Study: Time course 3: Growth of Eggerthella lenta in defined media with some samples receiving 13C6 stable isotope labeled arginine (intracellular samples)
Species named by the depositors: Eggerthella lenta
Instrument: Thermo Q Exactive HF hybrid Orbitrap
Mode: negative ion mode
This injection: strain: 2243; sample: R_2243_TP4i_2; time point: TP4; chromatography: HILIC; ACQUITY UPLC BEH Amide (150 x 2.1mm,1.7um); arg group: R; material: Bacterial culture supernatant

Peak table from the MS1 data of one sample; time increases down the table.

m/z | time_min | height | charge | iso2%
285.8533 | 1.36 | 3.0e4 | - | -
335.8356 | 1.37 | 9.9e4 | - | -
240.8555 | 1.37 | 8.1e4 | - | -
328.2321 | 1.37 | 7.9e4 | 1 | -
283.8561 | 1.37 | 4.7e4 | - | -
248.8874 | 1.37 | 3.7e4 | - | -
377.0341 | 1.37 | 3.2e4 | - | -
343.8677 | 1.37 | 3.1e4 | - | -
227.0715 | 1.37 | 3.0e4 | - | -
293.8851 | 1.37 | 2.4e4 | - | -
232.7641 | 1.37 | 2.0e4 | - | -
101.9810 | 1.38 | 1.6e4 | - | -
165.0751 | 1.38 | 1.2e4 | - | -
125.0244 | 1.39 | 2.9e4 | - | -
198.0022 | 1.39 | 1.6e4 | - | -
237.9033 | 1.39 | 1.3e4 | - | -
215.0102 | 1.39 | 1.2e4 | - | -
236.0964 | 1.41 | 2.6e4 | - | -
174.9264 | 1.41 | 2.6e4 | - | -
118.9268 | 1.41 | 2.6e4 | - | -
150.9345 | 1.41 | 2.0e4 | - | -
215.9821 | 1.41 | 1.8e4 | - | -
136.8942 | 1.41 | 1.6e4 | - | -
200.0025 | 1.41 | 1.3e4 | - | -
203.9368 | 1.42 | 5.3e4 | - | -
129.9364 | 1.42 | 4.3e4 | - | -
68.9857 | 1.42 | 3.6e4 | - | -
243.1605 | 1.42 | 1.7e4 | - | -
165.8947 | 1.42 | 1.5e4 | - | -
287.0227 | 1.43 | 5.6e4 | - | -
231.0124 | 1.43 | 2.4e4 | - | -
231.9933 | 1.43 | 2.2e4 | - | -
150.9164 | 1.43 | 2.1e4 | - | -
201.0770 | 1.43 | 1.7e4 | - | -
320.8645 | 1.43 | 1.6e4 | - | -
172.9580 | 1.43 | 1.5e4 | - | -
117.9191 | 1.44 | 1.9e4 | - | -
193.9270 | 1.44 | 1.4e4 | - | -
163.0250 | 1.45 | 5.3e4 | - | -
190.8820 | 1.45 | 4.0e4 | - | -
146.9071 | 1.45 | 3.1e4 | - | -
231.8681 | 1.45 | 3.0e4 | - | -
351.8678 | 1.45 | 2.9e4 | - | -
157.9314 | 1.45 | 2.6e4 | - | -
190.9383 | 1.45 | 2.4e4 | - | -
146.9451 | 1.45 | 2.0e4 | - | -
96.0092 | 1.45 | 1.9e4 | - | -
199.0977 | 1.45 | 1.6e4 | - | -
100.9261 | 1.45 | 1.6e4 | - | -
172.0406 | 1.45 | 1.3e4 | - | -
119.0252 | 1.45 | 1.3e4 | - | -
152.9864 | 1.46 | 1.5e5 | - | -
318.0445 | 1.46 | 4.6e4 | - | -
285.9088 | 1.46 | 4.6e4 | - | -
191.9285 | 1.46 | 4.5e4 | - | -
185.9474 | 1.46 | 2.8e4 | - | -
146.9415 | 1.46 | 2.6e4 | - | -
218.9737 | 1.46 | 1.9e4 | - | -
482.7902 | 1.46 | 1.7e4 | - | -
127.8703 | 1.46 | 1.6e4 | - | -
230.9408 | 1.46 | 1.6e4 | - | -
143.0350 | 1.46 | 1.6e4 | - | -
379.8661 | 1.46 | 1.2e4 | - | -
157.0507 | 1.47 | 9.3e4 | - | -
127.0401 | 1.47 | 5.3e4 | - | -
286.1850 | 1.47 | 3.5e4 | - | -
231.9980 | 1.47 | 3.3e4 | - | -
100.9534 | 1.47 | 2.3e4 | - | -
321.8725 | 1.47 | 2.3e4 | - | -
184.9151 | 1.47 | 1.4e4 | - | -
243.1240 | 1.47 | 1.3e4 | - | -
78.9860 | 1.47 | 1.2e4 | - | -
200.1295 | 1.49 | 6.9e4 | - | -
113.0608 | 1.49 | 1.4e4 | - | -
154.0147 | 1.50 | 1.8e4 | - | -
357.8269 | 1.50 | 1.3e4 | - | -
138.0560 | 1.51 | 9.9e4 | - | -
267.0473 | 1.51 | 3.6e4 | - | -
172.0253 | 1.51 | 2.9e4 | - | -
204.0516 | 1.51 | 1.8e4 | - | -
137.0245 | 1.52 | 1.6e5 | 1 | -
349.8676 | 1.52 | 1.1e5 | 1 | -
215.8687 | 1.52 | 8.0e4 | - | -
217.8657 | 1.52 | 6.1e4 | - | -
205.0355 | 1.52 | 4.7e4 | - | -
182.0461 | 1.52 | 4.5e4 | - | -
212.1296 | 1.52 | 4.5e4 | - | -
268.0314 | 1.52 | 3.8e4 | - | -
319.0285 | 1.52 | 3.4e4 | - | -
91.0002 | 1.52 | 2.2e4 | - | -
189.9404 | 1.52 | 1.8e4 | - | -
144.0303 | 1.52 | 1.5e4 | - | -
93.0347 | 1.52 | 1.4e4 | - | -
253.8271 | 1.52 | 1.3e4 | - | -
241.9140 | 1.52 | 1.2e4 | - | -
90.9875 | 1.54 | 5.5e4 | - | -
190.8790 | 1.54 | 4.3e4 | - | -
185.0821 | 1.54 | 3.9e4 | - | -
170.8710 | 1.54 | 3.8e4 | - | -
161.8848 | 1.54 | 3.1e4 | - | -
